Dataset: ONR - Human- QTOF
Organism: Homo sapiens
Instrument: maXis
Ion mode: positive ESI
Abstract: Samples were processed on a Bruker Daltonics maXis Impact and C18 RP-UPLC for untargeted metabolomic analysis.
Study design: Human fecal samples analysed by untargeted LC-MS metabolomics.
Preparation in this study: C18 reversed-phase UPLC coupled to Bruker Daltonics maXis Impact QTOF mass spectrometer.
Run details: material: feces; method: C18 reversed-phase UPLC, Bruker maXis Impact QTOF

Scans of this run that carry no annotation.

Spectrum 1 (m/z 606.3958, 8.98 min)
89.059:1% 105.069:1% 140.067:2% 181.087:1% 197.076:1% 211.094:4% 223.095:1% 279.236:1% 345.245:1% 351.222:1% 535.346:1% 602.866:1% 603.380:3% 603.440:7% 603.517:1% 604.386:2% 604.446:4% 606.395:100%

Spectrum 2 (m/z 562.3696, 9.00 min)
133.087:1% 165.088:1% 177.114:1% 282.279:6% 301.208:2% 302.215:1% 309.324:2% 310.310:6% 311.313:1% 327.336:1% 559.126:1% 559.283:1% 559.411:8% 559.514:3% 560.134:1% 560.341:1% 560.413:4% 562.368:100%

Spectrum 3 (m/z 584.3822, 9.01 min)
123.040:1% 177.091:2% 181.081:1% 193.083:1% 195.097:1% 209.080:1% 211.092:1% 223.095:1% 263.165:1% 311.292:1% 333.196:1% 351.180:1% 465.278:1% 558.017:6% 581.392:4% 582.333:1% 582.376:1% 584.381:100%

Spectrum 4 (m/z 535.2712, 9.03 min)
91.057:2% 123.041:3% 223.065:5% 225.039:3% 255.127:2% 282.274:3% 285.009:2% 299.059:3% 355.073:4% 356.072:3% 435.258:6% 447.223:4% 474.303:3% 507.275:10% 508.277:7% 533.350:4% 533.392:8% 535.271:100%

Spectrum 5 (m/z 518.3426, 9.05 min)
133.098:2% 177.112:3% 249.146:2% 385.238:1% 399.280:2% 515.388:12% 516.363:2% 518.343:100%

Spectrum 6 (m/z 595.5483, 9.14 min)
113.077:4% 123.041:7% 123.116:5% 140.068:11% 181.088:4% 195.098:5% 197.082:6% 237.111:5% 243.155:7% 325.255:5% 343.265:9% 447.344:5% 577.540:36% 578.542:18% 579.536:7% 593.333:4% 593.433:11% 595.548:100%

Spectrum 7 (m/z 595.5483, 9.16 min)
123.042:6% 127.091:6% 140.068:7% 148.086:5% 191.066:5% 195.100:5% 267.136:6% 295.148:5% 295.280:7% 325.261:7% 327.230:7% 343.269:6% 344.169:4% 577.537:29% 578.537:24% 593.346:6% 593.404:19% 595.545:100%

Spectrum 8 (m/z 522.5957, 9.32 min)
121.101:4% 235.135:5% 519.357:4% 520.371:5% 522.600:100%

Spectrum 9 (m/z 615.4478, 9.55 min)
123.042:7% 140.066:6% 197.079:7% 209.080:6% 211.093:4% 255.233:5% 283.261:5% 329.243:100% 330.247:21% 331.248:4% 341.156:4% 425.337:8% 597.435:4% 612.428:7% 613.282:5% 613.352:6% 613.448:16% 615.454:69%

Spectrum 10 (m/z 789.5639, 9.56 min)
123.041:1% 181.083:1% 184.074:1% 237.111:1% 251.125:1% 329.243:1% 397.273:4% 398.277:1% 415.280:4% 416.285:1% 433.296:1% 786.478:1% 786.540:1% 787.379:1% 787.443:1% 787.524:1% 789.563:100%

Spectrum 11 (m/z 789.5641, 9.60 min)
140.066:1% 177.090:1% 184.075:2% 237.113:1% 255.121:1% 269.140:1% 271.119:1% 272.117:1% 297.126:1% 337.205:1% 397.271:3% 415.282:6% 786.165:1% 786.464:1% 787.444:2% 787.500:2% 787.547:5% 789.564:100%

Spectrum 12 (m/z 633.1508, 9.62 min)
123.042:5% 211.095:3% 223.060:4% 225.068:3% 237.108:3% 287.010:3% 309.278:4% 329.240:8% 330.242:3% 355.069:3% 356.068:5% 357.064:4% 494.487:3% 629.468:3% 630.473:7% 631.433:6% 631.484:5% 633.150:100%

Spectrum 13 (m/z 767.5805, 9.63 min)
175.109:5% 223.093:5% 339.270:5% 340.270:8% 357.279:100% 358.283:25% 359.287:7% 764.510:5% 765.513:12%

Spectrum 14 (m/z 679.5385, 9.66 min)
95.085:4% 312.293:6% 326.301:5% 399.198:3% 520.505:7% 521.518:4% 536.504:7% 537.507:4% 538.516:100% 539.523:36% 540.518:7% 677.460:7%

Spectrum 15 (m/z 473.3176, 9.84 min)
80.947:4% 81.069:4% 123.041:5% 184.888:6% 249.067:29% 305.132:59% 306.133:15% 361.194:100% 362.196:26% 363.181:6% 417.255:15% 470.219:4% 471.332:6% 471.373:7%

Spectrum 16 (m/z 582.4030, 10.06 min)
95.086:3% 184.895:3% 237.114:3% 297.207:3% 309.136:3% 337.165:3% 415.289:5% 558.025:3% 579.282:3% 579.341:4% 579.393:5% 579.664:8% 580.376:3% 580.453:3% 580.668:4% 582.402:100%

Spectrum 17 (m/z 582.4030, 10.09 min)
184.886:4% 193.091:3% 242.845:6% 267.123:4% 346.781:3% 558.015:14% 579.398:3% 579.666:13% 580.609:3% 582.404:100%

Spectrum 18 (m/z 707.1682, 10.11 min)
181.085:2% 184.072:3% 184.889:2% 200.953:2% 225.043:3% 267.129:2% 299.067:3% 301.060:2% 355.071:4% 357.068:2% 359.029:2% 361.023:2% 427.318:2% 431.087:2% 524.503:8% 525.505:4% 705.505:4% 707.169:100%

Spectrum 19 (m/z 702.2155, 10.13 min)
195.100:13% 223.064:36% 225.041:11% 281.052:13% 285.010:27% 287.008:15% 299.061:23% 301.057:13% 341.017:20% 355.068:100% 356.066:23% 357.067:27% 359.029:43% 371.098:18% 429.092:25% 430.088:13% 524.502:17% 699.473:12%

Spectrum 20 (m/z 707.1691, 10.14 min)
216.918:3% 237.104:3% 252.269:2% 270.280:2% 286.008:2% 299.062:3% 350.175:2% 355.065:3% 356.070:4% 357.067:3% 371.108:2% 373.101:2% 524.505:6% 525.511:4% 703.505:3% 704.539:3% 705.507:4% 707.169:100%

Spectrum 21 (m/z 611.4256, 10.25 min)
137.057:3% 181.081:3% 184.889:6% 197.078:4% 200.953:3% 283.261:8% 284.805:4% 311.145:3% 316.206:5% 367.207:4% 411.358:4% 609.395:4% 609.450:12% 611.424:100%

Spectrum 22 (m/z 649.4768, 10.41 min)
128.032:6% 164.922:2% 184.890:4% 195.099:2% 197.074:2% 407.256:4% 421.266:11% 508.517:3% 509.461:2% 562.443:12% 563.453:5% 587.476:2% 631.473:5% 646.550:2% 647.438:3% 647.493:2% 647.561:3% 649.476:100%

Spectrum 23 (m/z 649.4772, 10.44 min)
123.039:3% 242.846:3% 284.813:7% 293.142:3% 320.222:3% 334.238:3% 407.254:10% 421.263:9% 544.439:3% 562.450:12% 563.444:4% 631.471:6% 632.477:4% 646.465:3% 646.504:4% 647.438:8% 647.586:4% 649.477:100%

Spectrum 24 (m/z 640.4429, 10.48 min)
123.041:5% 181.082:4% 184.888:7% 244.846:3% 267.135:3% 283.265:12% 311.295:8% 312.265:4% 411.362:3% 603.441:8% 637.307:5% 637.475:4% 638.474:3% 638.617:3% 640.446:100%

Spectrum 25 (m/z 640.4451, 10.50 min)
80.948:4% 97.103:3% 197.079:6% 255.116:3% 283.262:10% 284.814:4% 307.162:3% 311.298:8% 335.149:3% 473.358:13% 474.360:3% 603.434:4% 604.439:3% 638.411:3% 638.625:5% 640.444:100%

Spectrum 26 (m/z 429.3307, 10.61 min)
209.079:6% 369.190:5% 429.330:100%

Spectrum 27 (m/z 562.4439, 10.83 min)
123.039:4% 165.090:3% 179.069:3% 209.080:3% 253.142:3% 281.301:3% 282.280:20% 283.285:3% 310.311:12% 311.317:4% 320.219:8% 505.429:3% 559.385:3% 559.419:6% 559.513:12% 560.391:4% 560.521:9% 562.445:100%

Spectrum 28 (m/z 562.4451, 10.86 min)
107.969:6% 123.041:6% 197.079:7% 261.151:7% 282.279:18% 283.281:5% 309.328:6% 310.308:25% 311.320:5% 327.338:8% 334.232:7% 395.180:6% 559.388:9% 559.460:6% 559.512:14% 560.424:5% 560.471:5% 562.444:100%

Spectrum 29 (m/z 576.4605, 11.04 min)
137.059:1% 177.089:2% 181.085:2% 195.099:1% 197.077:1% 237.108:2% 310.307:1% 329.157:3% 334.239:8% 348.248:3% 517.347:2% 557.500:2% 573.435:3% 573.489:2% 574.451:2% 574.481:4% 574.528:2% 576.461:100%

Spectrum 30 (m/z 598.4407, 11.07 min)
123.044:7% 181.082:4% 193.085:5% 197.081:5% 197.117:4% 237.109:3% 261.182:4% 293.179:4% 295.157:3% 356.217:42% 357.224:9% 370.237:4% 595.379:8% 596.396:4% 598.442:100%

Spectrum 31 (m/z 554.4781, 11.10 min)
76.040:5% 121.102:4% 123.042:3% 149.133:3% 181.086:4% 197.079:3% 219.211:7% 237.108:4% 237.220:12% 264.269:7% 298.346:4% 312.254:19% 313.258:3% 330.262:5% 550.624:5% 551.632:100% 552.635:24%

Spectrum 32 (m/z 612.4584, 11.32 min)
123.039:6% 144.003:4% 169.084:4% 181.087:6% 197.082:4% 209.077:6% 223.097:4% 224.099:4% 237.112:11% 283.261:7% 356.211:4% 365.169:5% 370.234:60% 371.239:7% 609.424:18% 610.325:4% 610.429:6% 612.456:100%

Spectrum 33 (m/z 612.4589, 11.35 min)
123.041:12% 137.058:8% 181.083:5% 193.085:6% 197.079:5% 205.081:5% 225.076:5% 237.111:7% 251.125:6% 269.137:5% 283.259:5% 311.146:5% 329.153:9% 370.234:58% 371.238:13% 609.326:8% 609.429:16% 612.456:100%

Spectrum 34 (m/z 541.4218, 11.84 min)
123.042:6% 137.056:5% 177.092:5% 179.071:4% 181.082:6% 209.081:5% 221.115:5% 223.094:4% 253.106:4% 273.179:11% 287.196:100% 288.199:22% 295.114:3% 295.151:3% 299.196:9% 538.344:4% 539.296:4% 541.418:22%

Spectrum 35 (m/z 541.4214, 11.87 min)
181.084:5% 193.083:4% 237.111:4% 251.127:3% 273.178:16% 281.138:3% 287.196:100% 288.198:26% 295.114:3% 299.193:11% 313.210:4% 538.266:3% 539.266:3% 541.418:15%

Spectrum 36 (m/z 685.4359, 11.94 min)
685.435:100%

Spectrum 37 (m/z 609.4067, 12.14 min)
123.041:8% 137.054:8% 158.964:8% 209.077:6% 221.116:7% 237.111:7% 283.267:10% 287.197:41% 288.200:9% 299.196:10% 541.420:100% 542.428:36% 543.416:6% 569.449:5% 606.364:7% 606.425:9% 607.361:10% 607.490:10%

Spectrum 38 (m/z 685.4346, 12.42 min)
123.040:3% 158.965:5% 164.081:3% 175.032:3% 179.067:3% 209.080:8% 217.104:4% 226.949:7% 235.128:3% 237.110:3% 253.107:4% 253.140:4% 255.120:4% 283.115:3% 683.367:4% 683.443:8% 683.568:3% 685.435:100%

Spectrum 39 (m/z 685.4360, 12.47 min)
90.976:4% 123.043:6% 137.057:5% 175.028:4% 195.096:4% 209.077:4% 209.115:4% 226.955:4% 237.109:4% 243.940:4% 253.109:5% 255.120:3% 293.183:4% 381.190:4% 683.357:9% 683.436:8% 683.639:5% 685.435:100%

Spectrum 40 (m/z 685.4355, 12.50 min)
90.974:4% 123.043:6% 158.962:4% 175.036:5% 197.092:4% 209.076:5% 223.095:4% 279.121:4% 295.156:4% 311.143:4% 315.185:5% 317.175:7% 381.186:4% 683.306:4% 683.431:7% 683.476:4% 683.635:5% 685.438:100%

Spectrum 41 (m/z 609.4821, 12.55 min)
123.041:3% 158.965:2% 164.082:2% 181.082:2% 186.990:2% 209.075:2% 217.105:2% 235.130:2% 251.125:2% 283.261:4% 295.115:2% 299.104:2% 327.226:11% 606.422:3% 606.692:2% 607.315:3% 607.418:3% 609.483:100%

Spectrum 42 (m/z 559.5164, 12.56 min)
123.042:6% 158.962:14% 181.081:7% 195.106:4% 197.078:4% 209.077:9% 211.094:6% 237.108:5% 255.118:4% 281.133:4% 489.314:4% 557.290:6% 557.428:4% 557.498:6% 559.515:100%

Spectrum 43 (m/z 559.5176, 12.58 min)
123.042:11% 158.963:3% 175.034:4% 181.081:4% 197.084:3% 209.078:5% 215.131:5% 217.108:5% 267.124:4% 309.166:4% 317.133:3% 333.173:4% 427.220:3% 557.367:4% 557.446:6% 559.515:100%

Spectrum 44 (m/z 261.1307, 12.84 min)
152.984:3% 189.093:3% 245.154:3% 261.131:100%

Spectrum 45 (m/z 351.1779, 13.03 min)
195.100:4% 223.095:9% 237.108:5% 279.122:7% 291.117:4% 293.138:6% 349.184:100% 351.178:19%

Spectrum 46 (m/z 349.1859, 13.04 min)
123.041:4% 193.082:4% 209.075:4% 235.093:4% 237.111:3% 291.117:4% 293.136:6% 347.167:19% 347.210:4% 349.183:100%

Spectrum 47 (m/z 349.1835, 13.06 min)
90.975:5% 123.040:6% 251.128:4% 279.119:5% 289.102:4% 291.158:6% 293.138:9% 347.168:25% 349.184:100%

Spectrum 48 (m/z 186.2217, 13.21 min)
98.961:25% 99.968:5% 102.933:4% 102.956:5% 114.955:16% 115.965:9% 116.972:100% 117.959:5% 117.978:19% 118.967:42% 119.970:5% 126.967:47% 127.972:5% 128.964:14% 132.966:4% 148.087:5% 148.960:14% 150.957:7%

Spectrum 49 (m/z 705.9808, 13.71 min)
602.027:24% 644.008:100% 645.012:19% 685.965:5%

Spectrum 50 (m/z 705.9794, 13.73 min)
602.014:12% 622.020:6% 644.008:100% 645.012:20% 659.981:5% 705.980:19%

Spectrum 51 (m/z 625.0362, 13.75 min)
477.990:4% 540.006:11% 558.017:4% 622.029:100% 623.031:17%

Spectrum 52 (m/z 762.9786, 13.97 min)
140.068:100% 141.070:9% 482.000:5% 540.001:5% 602.011:18% 677.960:20% 693.974:6% 695.974:27% 696.984:6% 721.959:19% 739.960:24% 740.970:6%

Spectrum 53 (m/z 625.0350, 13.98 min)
477.989:4% 540.006:11% 558.017:3% 622.029:100% 623.032:17%
